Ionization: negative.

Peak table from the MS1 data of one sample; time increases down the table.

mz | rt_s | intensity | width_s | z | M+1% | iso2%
349.238 | 1003 | 5.0e1 | 4 | - | - | -
1007.710 | 1003 | 4.6e1 | 8 | - | - | -
136.860 | 1003 | 3.8e1 | 6 | - | - | -
677.525 | 1003 | 3.0e1 | 4 | - | - | -
771.581 | 1003 | 2.9e1 | 4 | - | - | -
766.611 | 1003 | 2.2e1 | 3 | - | - | -
1051.712 | 1003 | 1.8e1 | 3 | - | - | -
802.592 | 1003 | 5.1e1 | 8 | - | - | -
510.340 | 1003 | 4.2e1 | 5 | - | - | -
767.583 | 1003 | 3.8e1 | 5 | 1 | 46 | -
612.428 | 1003 | 3.5e1 | 3 | - | - | -
961.649 | 1003 | 3.1e1 | 7 | - | - | -
954.659 | 1003 | 1.9e1 | 4 | - | - | -
691.543 | 1004 | 3.2e1 | 9 | - | - | -
898.642 | 1004 | 2.5e1 | 3 | - | - | -
993.699 | 1004 | 5.5e1 | 8 | - | - | -
782.607 | 1004 | 4.7e1 | 10 | - | - | -
920.673 | 1004 | 4.0e1 | 12 | - | - | -
827.603 | 1004 | 3.6e1 | 4 | - | - | -
796.590 | 1004 | 3.2e1 | 12 | - | - | -
826.597 | 1004 | 3.0e1 | 4 | - | - | -
900.663 | 1005 | 5.7e1 | 12 | - | - | -
423.324 | 1005 | 5.4e1 | 6 | - | - | -
136.863 | 1005 | 4.7e1 | 9 | - | - | -
1008.709 | 1005 | 3.9e1 | 4 | - | - | -
909.647 | 1005 | 3.2e1 | 2 | - | - | -
965.682 | 1005 | 3.1e1 | 3 | - | - | -
828.593 | 1005 | 2.9e1 | 4 | - | - | -
645.529 | 1005 | 2.6e1 | 3 | - | - | -
679.545 | 1005 | 2.5e1 | 4 | - | - | -
496.322 | 1005 | 6.0e1 | 6 | - | - | -
568.435 | 1005 | 5.6e1 | 8 | - | - | -
855.623 | 1005 | 4.2e1 | 4 | 1 | 82 | -
720.554 | 1005 | 3.1e1 | 7 | - | - | -
601.390 | 1005 | 1.9e1 | 5 | - | - | -
925.245 | 1005 | 1.7e1 | 4 | - | - | -
937.649 | 1006 | 5.7e1 | 16 | - | - | -
883.636 | 1006 | 4.7e1 | 4 | - | - | -
715.506 | 1006 | 4.5e1 | 3 | - | - | -
783.605 | 1006 | 4.1e1 | 9 | - | - | -
862.654 | 1006 | 3.8e1 | 3 | - | - | -
777.576 | 1006 | 3.7e1 | 4 | - | - | -
934.668 | 1006 | 3.6e1 | 9 | - | - | -
810.613 | 1006 | 1.9e1 | 6 | - | - | -
925.632 | 1006 | 5.0e1 | 6 | - | - | -
962.661 | 1006 | 1.9e1 | 5 | - | - | -
897.646 | 1007 | 3.9e1 | 6 | - | - | -
164.837 | 1007 | 2.8e1 | 4 | - | - | -
223.801 | 1007 | 2.8e1 | 7 | - | - | -
687.478 | 1007 | 3.1e1 | 5 | - | - | -
811.576 | 1007 | 2.2e1 | 5 | - | - | -
799.603 | 1008 | 2.9e1 | 9 | - | - | -
985.627 | 1008 | 2.7e1 | 4 | - | - | -
406.267 | 1008 | 2.7e1 | 13 | - | - | -
510.348 | 1008 | 2.6e1 | 4 | - | - | -
740.574 | 1008 | 2.2e1 | 5 | - | - | -
1035.718 | 1008 | 5.9e1 | 7 | - | - | -
735.548 | 1008 | 5.3e1 | 6 | - | - | -
496.324 | 1008 | 4.6e1 | 4 | - | - | -
767.610 | 1008 | 3.5e1 | 5 | - | - | -
293.176 | 1008 | 3.4e1 | 4 | - | - | -
607.483 | 1008 | 3.4e1 | 3 | - | - | -
941.655 | 1008 | 3.2e1 | 7 | - | - | -
395.259 | 1008 | 2.0e1 | 5 | - | - | -
164.840 | 1009 | 3.7e1 | 4 | - | - | -
844.610 | 1009 | 5.0e1 | 7 | - | - | -
101.932 | 1009 | 3.0e1 | 12 | - | - | -
1022.708 | 1010 | 5.9e1 | 28 | - | - | -
957.681 | 1010 | 4.4e1 | 17 | - | - | -
1036.703 | 1010 | 4.4e1 | 5 | - | - | -
939.677 | 1010 | 3.9e1 | 4 | - | - | -
857.627 | 1010 | 3.5e1 | 4 | - | - | -
805.579 | 1010 | 6.1e1 | 7 | - | - | -
695.528 | 1010 | 5.8e1 | 4 | - | - | -
855.611 | 1010 | 4.9e1 | 4 | - | - | -
349.244 | 1010 | 4.6e1 | 4 | - | - | -
863.631 | 1010 | 4.3e1 | 5 | - | - | -
821.615 | 1010 | 4.0e1 | 6 | - | - | -
668.519 | 1010 | 3.7e1 | 4 | - | - | -
777.591 | 1010 | 3.5e1 | 3 | - | - | -
559.489 | 1010 | 2.8e1 | 4 | - | - | -
977.692 | 1010 | 2.6e1 | 6 | - | - | -
1077.768 | 1010 | 2.0e1 | 4 | - | - | -
249.144 | 1010 | 1.5e1 | 5 | - | - | -
466.334 | 1011 | 6.3e1 | 6 | - | - | -
825.586 | 1011 | 6.0e1 | 10 | - | - | -
797.603 | 1011 | 5.5e1 | 15 | - | - | -
135.895 | 1011 | 3.8e1 | 19 | - | - | -
689.493 | 1011 | 3.7e1 | 3 | - | - | -
940.659 | 1011 | 2.6e1 | 9 | - | - | -
713.178 | 1011 | 2.5e1 | 11 | - | - | -
760.581 | 1011 | 2.4e1 | 3 | - | - | -
200.858 | 1011 | 2.2e1 | 8 | - | - | -
876.655 | 1011 | 5.5e1 | 5 | - | - | -
848.603 | 1011 | 4.8e1 | 5 | - | - | -
820.599 | 1011 | 4.3e1 | 9 | - | - | -
775.579 | 1011 | 4.2e1 | 6 | - | - | -
645.514 | 1011 | 3.6e1 | 6 | - | - | -
1092.683 | 1011 | 3.0e1 | 6 | - | - | -
449.334 | 1011 | 3.0e1 | 6 | - | - | -
822.604 | 1011 | 2.7e1 | 4 | - | - | -
621.492 | 1011 | 2.6e1 | 6 | - | - | -
735.542 | 1012 | 6.1e1 | 3 | - | - | -
479.331 | 1012 | 5.7e1 | 7 | - | - | -
728.513 | 1012 | 5.0e1 | 3 | - | - | -
763.581 | 1012 | 4.4e1 | 4 | - | - | -
720.522 | 1012 | 3.3e1 | 7 | - | - | -
912.622 | 1012 | 3.0e1 | 6 | - | - | -
864.627 | 1012 | 2.7e1 | 6 | - | - | -
946.665 | 1012 | 5.1e1 | 10 | - | - | -
709.546 | 1012 | 4.6e1 | 5 | - | - | -
737.576 | 1012 | 3.6e1 | 4 | - | - | -
961.674 | 1012 | 2.8e1 | 5 | - | - | -
409.276 | 1012 | 1.9e1 | 5 | - | - | -
585.389 | 1013 | 6.0e1 | 3 | - | - | -
782.597 | 1013 | 5.9e1 | 3 | - | - | -
745.534 | 1013 | 4.7e1 | 5 | - | - | -
687.516 | 1013 | 4.6e1 | 6 | - | - | -
911.638 | 1013 | 3.7e1 | 7 | - | - | -
557.366 | 1013 | 3.1e1 | 4 | - | - | -
956.669 | 1013 | 2.1e1 | 3 | - | - | -
581.494 | 1013 | 1.9e1 | 4 | - | - | -
788.595 | 1013 | 5.2e1 | 11 | - | - | -
790.558 | 1013 | 4.8e1 | 3 | - | - | -
883.645 | 1013 | 4.5e1 | 6 | - | - | -
952.648 | 1013 | 4.4e1 | 9 | - | - | -
691.541 | 1013 | 4.0e1 | 4 | - | - | -
914.650 | 1013 | 3.9e1 | 4 | - | - | -
973.695 | 1013 | 3.6e1 | 7 | - | - | -
809.609 | 1013 | 3.4e1 | 11 | - | - | -
589.519 | 1013 | 3.3e1 | 5 | - | - | -
123.904 | 1013 | 2.7e1 | 13 | - | - | -
766.611 | 1013 | 2.7e1 | 5 | - | - | -
805.603 | 1014 | 6.0e1 | 3 | - | - | -
773.567 | 1014 | 5.5e1 | 6 | - | - | -
496.326 | 1014 | 4.6e1 | 7 | - | - | -
783.623 | 1014 | 4.0e1 | 10 | - | - | -
541.449 | 1014 | 2.7e1 | 6 | - | - | -
1077.779 | 1014 | 2.4e1 | 10 | - | - | -
989.692 | 1014 | 2.1e1 | 3 | - | - | -
178.844 | 1014 | 2.1e1 | 7 | - | - | -
909.640 | 1014 | 3.1e1 | 6 | - | - | -
914.670 | 1015 | 5.3e1 | 6 | - | - | -
819.608 | 1015 | 5.1e1 | 4 | - | - | -
672.522 | 1015 | 5.1e1 | 7 | - | - | -
944.696 | 1015 | 5.0e1 | 5 | - | - | -
1023.713 | 1015 | 4.5e1 | 14 | - | - | -
959.689 | 1015 | 4.4e1 | 5 | - | - | -
761.583 | 1015 | 3.8e1 | 4 | - | - | -
101.931 | 1015 | 3.1e1 | 4 | - | - | -
170.831 | 1015 | 2.3e1 | 7 | - | - | -
172.827 | 1015 | 1.9e1 | 4 | - | - | -
1037.695 | 1015 | 3.4e1 | 3 | - | - | -
966.673 | 1015 | 3.3e1 | 6 | - | - | -
595.487 | 1015 | 2.7e1 | 5 | - | - | -
881.598 | 1015 | 2.1e1 | 3 | - | - | -
528.440 | 1016 | 5.7e1 | 4 | - | - | -
804.576 | 1016 | 4.9e1 | 5 | - | - | -
563.460 | 1016 | 2.6e1 | 5 | - | - | -
643.534 | 1016 | 2.4e1 | 3 | - | - | -
787.577 | 1016 | 5.9e1 | 7 | - | - | -
682.519 | 1016 | 4.7e1 | 5 | - | - | -
898.653 | 1016 | 4.1e1 | 11 | - | - | -
1009.727 | 1016 | 3.8e1 | 8 | - | - | -
625.515 | 1016 | 3.0e1 | 4 | - | - | -
695.529 | 1017 | 5.2e1 | 6 | - | - | -
533.461 | 1017 | 5.2e1 | 6 | - | - | -
947.663 | 1017 | 4.8e1 | 5 | - | - | -
790.538 | 1017 | 3.9e1 | 4 | - | - | -
892.636 | 1017 | 3.1e1 | 3 | - | - | -
677.521 | 1017 | 3.0e1 | 4 | - | - | -
293.176 | 1017 | 2.6e1 | 8 | - | - | -
853.605 | 1017 | 2.3e1 | 4 | - | - | -
325.182 | 1017 | 2.1e1 | 3 | - | - | -
509.348 | 1017 | 5.1e1 | 5 | - | - | -
906.670 | 1017 | 4.9e1 | 11 | - | - | -
763.572 | 1017 | 4.0e1 | 7 | - | - | -
897.646 | 1017 | 3.8e1 | 5 | - | - | -
395.254 | 1017 | 2.7e1 | 5 | - | - | -
972.674 | 1017 | 2.5e1 | 3 | - | - | -
776.563 | 1017 | 2.2e1 | 4 | - | - | -
958.669 | 1018 | 4.5e1 | 4 | - | - | -
117.925 | 1018 | 3.8e1 | 6 | - | - | -
777.593 | 1018 | 3.1e1 | 4 | - | - | -
805.588 | 1018 | 6.3e1 | 12 | - | - | -
934.679 | 1018 | 5.4e1 | 5 | - | - | -
818.603 | 1019 | 5.3e1 | 4 | - | - | -
979.676 | 1019 | 3.8e1 | 5 | - | - | -
783.546 | 1019 | 2.9e1 | 6 | - | - | -
823.610 | 1019 | 2.9e1 | 5 | - | - | -
679.548 | 1019 | 2.1e1 | 6 | - | - | -
1008.722 | 1019 | 4.9e1 | 5 | - | - | -
775.567 | 1020 | 4.5e1 | 7 | - | - | -
706.573 | 1020 | 2.5e1 | 4 | - | - | -
856.609 | 1020 | 2.3e1 | 5 | - | - | -
118.900 | 1020 | 1.9e1 | 2 | - | - | -
571.384 | 1020 | 5.8e1 | 6 | - | - | -
963.678 | 1020 | 2.9e1 | 5 | - | - | -
321.215 | 1020 | 1.7e1 | 7 | - | - | -
842.613 | 1021 | 2.0e1 | 4 | - | - | -
949.658 | 1021 | 4.7e1 | 24 | 1 | 67 | -
1023.705 | 1021 | 4.7e1 | 7 | - | - | -
994.706 | 1021 | 3.9e1 | 8 | - | - | -
407.262 | 1021 | 1.6e1 | 3 | - | - | -
951.658 | 1022 | 5.7e1 | 9 | - | - | -
452.321 | 1022 | 5.6e1 | 3 | - | - | -
953.654 | 1022 | 4.8e1 | 5 | - | - | -
862.618 | 1022 | 4.4e1 | 6 | - | - | -
966.636 | 1022 | 3.7e1 | 4 | - | - | -
798.609 | 1022 | 3.5e1 | 5 | - | - | -
955.647 | 1022 | 3.1e1 | 7 | - | - | -
118.903 | 1022 | 2.3e1 | 4 | - | - | -
981.697 | 1022 | 1.9e1 | 3 | - | - | -
468.329 | 1022 | 5.5e1 | 7 | 1 | 41 | -
709.544 | 1022 | 5.4e1 | 6 | - | - | -
883.641 | 1022 | 5.3e1 | 9 | - | - | -
349.243 | 1022 | 5.2e1 | 3 | - | - | -
771.567 | 1022 | 4.4e1 | 7 | - | - | -
759.568 | 1022 | 4.3e1 | 6 | - | - | -
743.512 | 1022 | 2.5e1 | 8 | - | - | -
920.678 | 1023 | 5.6e1 | 6 | - | - | -
721.528 | 1023 | 5.4e1 | 6 | - | - | -
164.836 | 1023 | 5.2e1 | 22 | - | - | -
959.665 | 1023 | 5.0e1 | 11 | - | - | -
953.672 | 1023 | 4.6e1 | 9 | - | - | -
221.841 | 1023 | 3.3e1 | 2 | - | - | -
960.685 | 1023 | 2.9e1 | 4 | - | - | -
219.846 | 1023 | 2.9e1 | 8 | - | - | -
654.505 | 1023 | 2.7e1 | 8 | - | - | -
688.530 | 1023 | 2.6e1 | 3 | - | - | -
630.426 | 1023 | 1.5e1 | 6 | - | - | -
453.410 | 1023 | 5.5e1 | 3 | - | - | -
828.597 | 1023 | 4.6e1 | 6 | - | - | -
952.657 | 1023 | 4.3e1 | 13 | - | - | -
720.549 | 1023 | 4.3e1 | 7 | - | - | -
897.631 | 1023 | 4.1e1 | 5 | - | - | -
941.653 | 1023 | 3.8e1 | 6 | - | - | -
977.696 | 1023 | 3.4e1 | 5 | - | - | -
293.178 | 1023 | 3.2e1 | 5 | - | - | -
895.642 | 1023 | 2.7e1 | 7 | - | - | -
541.412 | 1023 | 2.4e1 | 6 | - | - | -
695.523 | 1024 | 5.7e1 | 4 | - | - | -
803.561 | 1024 | 5.6e1 | 5 | 1 | 64 | -
934.685 | 1024 | 5.6e1 | 6 | - | - | -
986.631 | 1024 | 3.1e1 | 5 | - | - | -
200.856 | 1024 | 5.4e1 | 5 | - | - | -
993.684 | 1024 | 4.8e1 | 6 | 1 | 83 | -
170.836 | 1024 | 3.1e1 | 7 | - | - | -
973.693 | 1024 | 2.7e1 | 5 | - | - | -
172.831 | 1024 | 2.7e1 | 7 | - | - | -
730.520 | 1024 | 2.6e1 | 4 | - | - | -
325.176 | 1024 | 2.1e1 | 3 | - | - | -
946.660 | 1025 | 5.4e1 | 5 | 1 | 93 | -
117.923 | 1025 | 4.4e1 | 10 | - | - | -
791.593 | 1025 | 4.1e1 | 4 | - | - | -
807.609 | 1025 | 3.3e1 | 2 | - | - | -
438.340 | 1025 | 3.7e1 | 6 | - | - | -
835.606 | 1025 | 3.7e1 | 4 | - | - | -
797.596 | 1026 | 6.0e1 | 9 | - | - | -
712.532 | 1026 | 4.9e1 | 7 | - | - | -
863.639 | 1026 | 4.9e1 | 5 | - | - | -
877.631 | 1026 | 4.7e1 | 4 | - | - | -
485.289 | 1026 | 4.4e1 | 5 | - | - | -
694.532 | 1026 | 2.9e1 | 5 | - | - | -
339.201 | 1026 | 2.5e1 | 6 | - | - | -
118.900 | 1026 | 2.3e1 | 3 | - | - | -
779.615 | 1026 | 3.8e1 | 3 | - | - | -
706.572 | 1026 | 2.7e1 | 4 | - | - | -
530.459 | 1026 | 2.4e1 | 3 | - | - | -
497.333 | 1027 | 4.5e1 | 7 | - | - | -
928.650 | 1027 | 3.6e1 | 5 | - | - | -
692.536 | 1027 | 3.5e1 | 5 | - | - | -
693.523 | 1027 | 4.4e1 | 4 | - | - | -
835.637 | 1027 | 2.7e1 | 5 | - | - | -
1005.718 | 1027 | 2.3e1 | 5 | - | - | -
574.437 | 1028 | 4.7e1 | 4 | - | - | -
934.664 | 1028 | 4.5e1 | 6 | 1 | 93 | -
277.145 | 1028 | 3.2e1 | 6 | - | - | -
708.522 | 1028 | 2.5e1 | 5 | - | - | -
805.603 | 1028 | 6.1e1 | 7 | - | - | -
1181.851 | 1028 | 5.7e1 | 8 | - | - | -
967.649 | 1028 | 4.3e1 | 5 | - | - | -
965.661 | 1028 | 4.3e1 | 5 | - | - | -
611.467 | 1028 | 4.2e1 | 5 | - | - | -
170.834 | 1028 | 4.2e1 | 7 | - | - | -
144.923 | 1028 | 4.0e1 | 23 | - | - | -
771.592 | 1028 | 2.8e1 | 5 | - | - | -
907.676 | 1029 | 4.1e1 | 5 | - | - | -
821.614 | 1029 | 3.8e1 | 5 | - | - | -
948.662 | 1029 | 3.7e1 | 4 | - | - | -
682.525 | 1029 | 3.2e1 | 4 | - | - | -
880.582 | 1029 | 2.2e1 | 4 | - | - | -
877.644 | 1030 | 4.6e1 | 6 | - | - | -
738.577 | 1030 | 3.4e1 | 7 | - | - | -
1023.727 | 1030 | 3.0e1 | 4 | - | - | -
1063.758 | 1030 | 2.5e1 | 4 | - | - | -
425.272 | 1030 | 2.2e1 | 3 | - | - | -
713.184 | 1030 | 2.1e1 | 3 | - | - | -
547.512 | 1030 | 1.6e1 | 5 | - | - | -
843.607 | 1030 | 6.0e1 | 13 | - | - | -
200.858 | 1030 | 5.4e1 | 4 | - | - | -
729.516 | 1030 | 4.5e1 | 5 | - | - | -
906.711 | 1030 | 3.4e1 | 5 | - | - | -
895.628 | 1030 | 3.1e1 | 6 | - | - | -
137.891 | 1030 | 2.8e1 | 3 | - | - | -
621.510 | 1030 | 1.9e1 | 4 | - | - | -
783.614 | 1031 | 6.3e1 | 4 | - | - | -
557.398 | 1031 | 4.9e1 | 3 | - | - | -
339.198 | 1031 | 3.1e1 | 8 | - | - | -
468.326 | 1031 | 4.0e1 | 7 | - | - | -
953.657 | 1031 | 3.7e1 | 9 | - | - | -
828.615 | 1031 | 3.2e1 | 4 | - | - | -
558.415 | 1031 | 2.8e1 | 4 | - | - | -
946.663 | 1032 | 5.4e1 | 5 | 1 | 92 | -
922.638 | 1032 | 4.7e1 | 6 | - | - | -
113.926 | 1032 | 4.6e1 | 19 | - | - | -
1037.719 | 1032 | 4.5e1 | 6 | - | - | -
893.625 | 1032 | 4.4e1 | 20 | - | - | -
629.468 | 1032 | 4.2e1 | 5 | - | - | -
862.650 | 1032 | 3.7e1 | 4 | - | - | -
809.613 | 1032 | 3.7e1 | 7 | - | - | -
940.641 | 1032 | 3.4e1 | 4 | - | - | -
674.536 | 1032 | 2.3e1 | 4 | - | - | -
135.893 | 1032 | 5.0e1 | 5 | - | - | -
911.628 | 1032 | 3.5e1 | 3 | - | - | -
870.623 | 1032 | 3.1e1 | 3 | - | - | -
731.549 | 1032 | 3.1e1 | 4 | - | - | -
800.565 | 1032 | 3.0e1 | 9 | - | - | -
741.507 | 1033 | 5.6e1 | 7 | - | - | -
950.661 | 1033 | 3.6e1 | 6 | - | - | -
1021.697 | 1033 | 5.3e1 | 5 | - | - | -
912.650 | 1033 | 2.6e1 | 5 | - | - | -
642.525 | 1033 | 2.3e1 | 6 | - | - | -
789.590 | 1034 | 6.0e1 | 3 | - | - | -
144.926 | 1034 | 3.5e1 | 4 | - | - | -
438.333 | 1034 | 2.8e1 | 11 | - | - | -
406.272 | 1034 | 2.8e1 | 8 | - | - | -
168.839 | 1034 | 2.7e1 | 7 | - | - | -
756.529 | 1034 | 2.0e1 | 6 | - | - | -
721.533 | 1035 | 5.2e1 | 5 | - | - | -
947.688 | 1035 | 5.0e1 | 4 | - | - | -
994.700 | 1035 | 4.6e1 | 13 | - | - | -
643.437 | 1035 | 4.2e1 | 6 | - | - | -
844.597 | 1035 | 4.1e1 | 6 | - | - | -
804.572 | 1035 | 3.7e1 | 7 | - | - | -
563.514 | 1035 | 2.2e1 | 4 | - | - | -
264.167 | 1035 | 1.9e1 | 4 | - | - | -
407.267 | 1035 | 1.6e1 | 4 | - | - | -
709.549 | 1035 | 5.3e1 | 6 | - | - | -
927.649 | 1035 | 4.4e1 | 6 | - | - | -
979.689 | 1035 | 3.3e1 | 6 | - | - | -
563.453 | 1035 | 2.3e1 | 7 | - | - | -
715.500 | 1036 | 5.4e1 | 5 | - | - | -
898.643 | 1036 | 5.1e1 | 9 | - | - | -
172.831 | 1036 | 3.6e1 | 5 | - | - | -
851.654 | 1036 | 1.6e1 | 5 | - | - | -
720.569 | 1036 | 3.0e1 | 9 | - | - | -
797.601 | 1037 | 5.0e1 | 5 | - | - | -
489.393 | 1037 | 4.5e1 | 3 | - | - | -
806.589 | 1037 | 3.5e1 | 5 | - | - | -
574.441 | 1037 | 4.9e1 | 11 | - | - | -
928.651 | 1037 | 3.1e1 | 8 | - | - | -
567.440 | 1037 | 2.0e1 | 4 | - | - | -
529.449 | 1038 | 4.6e1 | 6 | - | - | -
728.505 | 1038 | 3.7e1 | 7 | - | - | -
707.542 | 1038 | 3.2e1 | 6 | - | - | -
942.650 | 1038 | 2.1e1 | 2 | - | - | -
909.639 | 1038 | 4.5e1 | 4 | - | - | -
985.594 | 1038 | 4.0e1 | 5 | - | - | -
766.601 | 1038 | 3.5e1 | 4 | - | - | -
961.655 | 1038 | 3.3e1 | 6 | - | - | -
848.612 | 1039 | 4.9e1 | 7 | - | - | -
922.644 | 1039 | 3.5e1 | 5 | - | - | -
775.581 | 1039 | 5.8e1 | 4 | - | - | -
682.514 | 1039 | 4.7e1 | 9 | - | - | -
971.674 | 1039 | 3.5e1 | 3 | - | - | -
989.662 | 1039 | 2.1e1 | 3 | - | - | -
737.570 | 1040 | 5.6e1 | 9 | - | - | -
907.651 | 1040 | 5.5e1 | 5 | - | - | -
935.642 | 1040 | 4.1e1 | 3 | - | - | -
599.370 | 1040 | 3.7e1 | 6 | - | - | -
200.861 | 1040 | 3.6e1 | 7 | - | - | -
966.673 | 1040 | 3.6e1 | 6 | - | - | -
1027.706 | 1040 | 2.8e1 | 5 | - | - | -
628.463 | 1040 | 2.6e1 | 4 | - | - | -
174.829 | 1040 | 2.6e1 | 4 | - | - | -
825.585 | 1040 | 3.2e1 | 4 | - | - | -
936.669 | 1040 | 2.5e1 | 4 | - | - | -
988.617 | 1040 | 2.2e1 | 5 | - | - | -
823.616 | 1040 | 2.2e1 | 6 | - | - | -
883.630 | 1041 | 4.8e1 | 9 | - | - | -
1022.694 | 1041 | 4.2e1 | 6 | - | - | -
1037.710 | 1041 | 3.6e1 | 4 | - | - | -
113.923 | 1041 | 3.4e1 | 9 | - | - | -
764.572 | 1041 | 2.1e1 | 8 | - | - | -
938.636 | 1042 | 4.9e1 | 12 | - | - | -
872.648 | 1042 | 4.7e1 | 7 | - | - | -
784.617 | 1042 | 4.5e1 | 4 | - | - | -
956.659 | 1042 | 4.1e1 | 7 | - | - | -
739.570 | 1042 | 3.6e1 | 4 | - | - | -
